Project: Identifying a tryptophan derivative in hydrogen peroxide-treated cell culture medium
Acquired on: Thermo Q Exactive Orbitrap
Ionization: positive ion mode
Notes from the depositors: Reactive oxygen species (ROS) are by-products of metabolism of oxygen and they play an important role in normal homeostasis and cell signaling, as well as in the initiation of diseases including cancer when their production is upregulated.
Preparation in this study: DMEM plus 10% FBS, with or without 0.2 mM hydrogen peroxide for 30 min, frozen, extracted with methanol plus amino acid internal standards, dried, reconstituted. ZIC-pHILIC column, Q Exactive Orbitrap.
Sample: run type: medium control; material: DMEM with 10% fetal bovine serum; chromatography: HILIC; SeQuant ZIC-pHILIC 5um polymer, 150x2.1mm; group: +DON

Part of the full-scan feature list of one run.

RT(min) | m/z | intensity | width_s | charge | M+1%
0.17 | 124.0870 | 2.5e5 | 141 | 1 | 4
0.17 | 100.0761 | 1.8e5 | 20 | - | -
0.17 | 125.0710 | 1.8e5 | 20 | - | -
0.17 | 111.0556 | 1.4e5 | 24 | - | -
0.17 | 113.1076 | 1.0e5 | 9 | - | -
0.17 | 130.0862 | 8.4e4 | 13 | - | -
0.17 | 282.1901 | 6.9e4 | 8 | - | -
0.17 | 610.1831 | 5.8e4 | 10 | 1 | 46
0.17 | 180.0439 | 5.4e4 | 22 | - | -
0.17 | 88.1126 | 5.2e4 | 8 | - | -
0.17 | 194.1170 | 4.9e4 | 139 | - | -
0.17 | 69.0454 | 4.6e4 | 6 | - | -
0.17 | 230.1380 | 4.3e4 | 12 | - | -
0.19 | 199.1800 | 4.4e5 | 17 | 1 | 7
0.19 | 125.0822 | 2.8e5 | 26 | - | -
0.19 | 130.1590 | 2.7e5 | 19 | 1 | 5
0.19 | 102.0917 | 2.1e5 | 26 | - | -
0.19 | 218.1533 | 4.7e4 | 96 | - | -
0.23 | 202.1432 | 1.4e5 | 14 | 1 | 9
0.23 | 151.0962 | 1.3e5 | 9 | - | -
0.25 | 185.1168 | 6.0e4 | 19 | - | -
0.25 | 74.1084 | 5.4e4 | 13 | - | -
0.25 | 168.1226 | 4.0e4 | 10 | - | -
0.28 | 167.1063 | 1.1e5 | 17 | 1 | 11
0.28 | 123.0554 | 9.9e4 | 82 | - | -
0.28 | 536.1642 | 8.6e4 | 26 | 1 | 40
0.28 | 228.2316 | 6.4e4 | 85 | - | -
0.28 | 74.0852 | 4.5e4 | 20 | - | -
0.41 | 163.1326 | 2.2e5 | 138 | 1 | 6
0.41 | 86.0606 | 8.8e4 | 140 | - | -
0.41 | 102.0554 | 5.7e4 | 76 | - | -
0.43 | 144.9274 | 8.7e4 | 135 | - | -
0.53 | 299.1092 | 3.8e4 | 136 | - | -
0.60 | 187.1259 | 5.5e4 | 143 | - | -
0.83 | 363.1832 | 5.7e4 | 145 | - | -
0.87 | 99.0557 | 1.9e5 | 133 | - | -
0.89 | 212.1513 | 3.6e4 | 24 | - | -
1.11 | 162.9841 | 5.7e4 | 122 | - | -
1.18 | 139.0501 | 6.2e4 | 140 | - | -
1.24 | 362.1798 | 3.6e5 | 289 | - | -
1.24 | 233.9142 | 5.3e4 | 141 | - | -
1.24 | 168.9457 | 4.9e4 | 133 | - | -
1.26 | 212.0381 | 4.0e4 | 57 | - | -
1.35 | 277.1790 | 3.8e4 | 131 | - | -
1.40 | 101.0713 | 3.7e5 | 5 | - | -
1.40 | 112.0872 | 3.2e5 | 49 | - | -
1.40 | 140.0817 | 3.2e5 | 5 | - | -
1.40 | 84.0562 | 2.9e5 | 5 | - | -
1.40 | 139.0177 | 2.8e5 | 137 | - | -
1.40 | 122.0714 | 1.3e5 | 121 | - | -
1.40 | 137.0821 | 1.1e5 | 5 | - | -
1.40 | 87.0559 | 1.0e5 | 5 | - | -
1.40 | 128.0820 | 9.2e4 | 5 | - | -
1.40 | 85.0766 | 9.1e4 | 65 | - | -
1.40 | 136.0869 | 7.5e4 | 51 | - | -
1.40 | 117.0661 | 7.4e4 | 5 | - | -
1.40 | 103.0870 | 6.4e4 | 5 | - | -
1.40 | 152.0816 | 5.6e4 | 99 | - | -
1.40 | 166.0972 | 4.9e4 | 139 | - | -
1.40 | 179.0924 | 4.2e4 | 5 | - | -
1.40 | 149.0820 | 4.2e4 | 129 | - | -
1.40 | 151.0978 | 3.7e4 | 5 | - | -
1.40 | 102.0667 | 3.6e4 | 5 | - | -
1.44 | 235.9123 | 4.6e4 | 141 | - | -
1.81 | 130.9665 | 4.2e4 | 120 | - | -
2.01 | 164.0666 | 8.9e4 | 144 | 1 | 11
2.01 | 400.8864 | 4.6e4 | 121 | - | -
2.04 | 256.0581 | 4.2e4 | 136 | - | -
2.04 | 212.1515 | 4.2e4 | 13 | - | -
2.08 | 123.0405 | 9.4e4 | 115 | 1 | 11
2.10 | 193.0943 | 6.9e4 | 126 | - | -
2.39 | 102.1281 | 4.1e5 | 185 | 1 | 5
2.39 | 250.0502 | 1.1e5 | 8 | - | -
2.39 | 194.1534 | 5.6e4 | 141 | - | -
2.41 | 190.1069 | 5.9e4 | 136 | - | -
2.43 | 239.1384 | 2.2e5 | 139 | 1 | 10
2.48 | 194.0841 | 6.4e4 | 18 | - | -
2.50 | 790.5570 | 4.6e5 | 13 | 1 | 45
2.50 | 339.2885 | 1.9e5 | 15 | 1 | 22
2.50 | 884.5422 | 1.1e5 | 13 | 1 | 66
2.50 | 426.3207 | 5.7e4 | 7 | - | -
2.50 | 383.2166 | 5.0e4 | 130 | - | -
2.50 | 788.5423 | 4.1e4 | 7 | - | -
2.52 | 904.5893 | 4.1e5 | 15 | 1 | 54
2.52 | 838.5576 | 1.7e5 | 13 | 1 | 57
2.52 | 448.2167 | 1.6e5 | 182 | - | -
2.52 | 627.5338 | 1.5e5 | 17 | 1 | 51
2.52 | 648.6283 | 1.4e5 | 10 | 1 | 52
2.52 | 369.3508 | 1.2e5 | 9 | - | -
2.52 | 400.2432 | 6.8e4 | 137 | - | -
2.52 | 812.5420 | 5.3e4 | 10 | - | -
2.52 | 887.5618 | 4.9e4 | 8 | - | -
2.52 | 433.7802 | 4.8e4 | 4 | - | -
2.52 | 658.5972 | 4.1e4 | 7 | - | -
2.52 | 386.2759 | 3.8e4 | 7 | - | -
2.52 | 814.5577 | 3.8e4 | 8 | - | -
2.52 | 620.5968 | 3.8e4 | 6 | - | -
2.55 | 532.3542 | 1.9e5 | 15 | - | -
2.55 | 638.3355 | 1.3e5 | 9 | - | -
2.55 | 376.3122 | 9.3e4 | 9 | - | -
